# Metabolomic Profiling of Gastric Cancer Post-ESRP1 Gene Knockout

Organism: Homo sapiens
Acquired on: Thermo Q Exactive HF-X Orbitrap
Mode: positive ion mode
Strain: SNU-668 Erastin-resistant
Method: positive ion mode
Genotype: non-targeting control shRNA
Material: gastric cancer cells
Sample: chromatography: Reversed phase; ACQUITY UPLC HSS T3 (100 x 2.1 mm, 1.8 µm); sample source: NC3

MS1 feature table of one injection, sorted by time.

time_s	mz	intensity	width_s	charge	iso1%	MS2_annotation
391	760.5839	2.7e7	11	1	51	PC 34:1, C42H82NO8P [M+H]+
392	256.2630	1.4e9	3	1	18
392	561.5343	3.1e7	7	1	48
392	537.5342	4.7e7	3	1	33
393	212.2005	2.6e7	5	1	15	C13H26NO+
393	240.2317	2.2e7	4	1	23
393	95.0858	1.7e7	6	-	-	C7H11+
393	282.2786	6.4e9	5	1	20
393	563.5499	3.8e8	4	1	42
393	265.2521	2.4e8	5	1	20	C18H33O+
393	247.2415	9.8e7	5	1	19	C18H31+
394	226.2162	2.7e7	5	1	18	C14H28NO+
394	730.5370	2.0e7	8	1	41	PC 32:2, C40H76NO8P [M+H]+
394	304.2606	1.7e7	4	1	22
394	88.1124	8.3e7	3	-	-
395	308.2941	1.5e7	3	1	23
396	102.1280	2.8e8	5	-	-
396	463.3383	1.6e7	6	1	27
396	756.5523	1.6e7	7	1	45	PC 34:3, C42H78NO8P [M+H]+
398	84.0812	2.9e8	6	-	-
399	130.1590	2.2e7	33	-	-	C8H20N+
400	413.2653	2.9e8	3	1	26
400	149.0232	1.2e8	3	1	8
400	391.2834	1.1e8	3	1	26
400	429.2392	4.3e7	3	1	28
400	102.1280	3.2e8	5	-	-
400	88.1124	1.1e8	26	1	7
401	310.3097	1.1e9	3	1	22
401	284.2941	3.9e8	3	1	20
401	293.2832	4.0e7	3	1	22
401	591.5811	3.2e7	3	1	39
401	619.6123	2.1e7	2	1	41
401	393.2966	5.9e7	3	1	22
403	472.3470	2.2e7	50	-	-	C22H50NO9+
404	80.0499	1.9e7	19	-	-
405	414.3051	3.0e7	49	-	-	C19H44NO8+
406	200.0470	1.7e7	12	1	9	Fenclonine, C9H10ClNO2 [M+H]+
410	84.0812	2.6e8	7	1	6
410	338.3410	1.3e8	3	1	24
410	114.0915	1.5e7	12	-	-
410	312.3254	2.7e7	3	1	21
411	102.1280	3.7e8	13	-	-
411	116.1435	4.5e7	29	-	-
411	84.0812	2.3e8	13	-	-
415	121.1012	1.8e7	1	1	15	C9H13+
415	449.3592	1.5e9	5	1	29
415	139.1116	5.2e7	4	1	11	C9H15O+
415	121.1012	3.1e7	2	1	9	C9H13+
415	245.1743	2.0e7	4	1	12	C13H25O4+
416	427.3773	4.0e8	4	1	29	C26H51O4+
416	465.3331	3.4e8	4	1	28
416	444.4039	1.9e8	4	1	29	C26H54NO4+
416	185.1170	2.5e7	4	1	11	C10H17O3+
416	875.7297	2.0e7	3	1	65	C52H100NaO8+
416	315.2523	1.9e7	4	1	21	C18H35O4+
416	203.1274	1.7e7	4	1	11
416	514.4819	1.6e7	6	1	30
417	103.1313	2.7e7	39	-	-
417	535.3441	2.0e7	51	-	-
420	102.1279	3.6e8	6	-	-
424	102.0916	1.8e7	3	-	-
424	88.1125	1.2e8	29	1	7
425	477.3905	1.8e7	4	1	37
426	102.0916	1.9e7	3	-	-
428	84.0812	1.7e8	3	-	-
429	102.1280	3.9e8	12	1	7
431	102.0919	1.6e7	2	-	-
432	116.1435	4.3e7	7	-	-
432	84.0812	1.8e8	2	-	-
435	103.1313	2.7e7	7	-	-
438	116.1435	4.4e7	16	-	-
438	96.9221	1.6e7	4	-	-
438	112.8958	1.7e7	6	-	-
438	84.0812	1.8e8	5	1	6
438	478.3057	1.7e7	52	-	-
439	102.1280	3.9e8	16	-	-
439	130.1590	3.3e7	48	-	-	C8H20N+
440	419.2606	1.5e8	52	1	21
440	361.2189	1.4e8	49	1	18
440	477.3024	7.4e7	49	-	-
440	303.1772	5.1e7	48	-	-
440	112.8959	1.8e7	2	-	-
443	84.0812	1.7e8	4	-	-
444	245.1355	1.9e7	47	1	15
444	103.1314	2.4e7	6	-	-
444	80.9483	2.0e7	20	-	-
445	96.9221	2.5e7	9	-	-
446	435.2345	2.0e7	51	1	20
446	112.8959	3.2e7	7	-	-
448	102.0917	2.6e7	15	-	-
448	265.2521	1.8e7	5	1	18
449	282.2786	5.4e8	5	1	19
449	256.2630	5.6e7	5	1	17
449	281.2664	2.2e7	5	-	-
449	263.2365	1.7e7	5	1	23	C18H31O+
449	284.2943	1.5e7	5	1	22
449	82.0656	1.7e7	8	1	5
450	84.0812	4.1e8	2	1	6
450	94.0455	1.3e8	1	-	-
450	151.0351	9.2e7	1	-	-
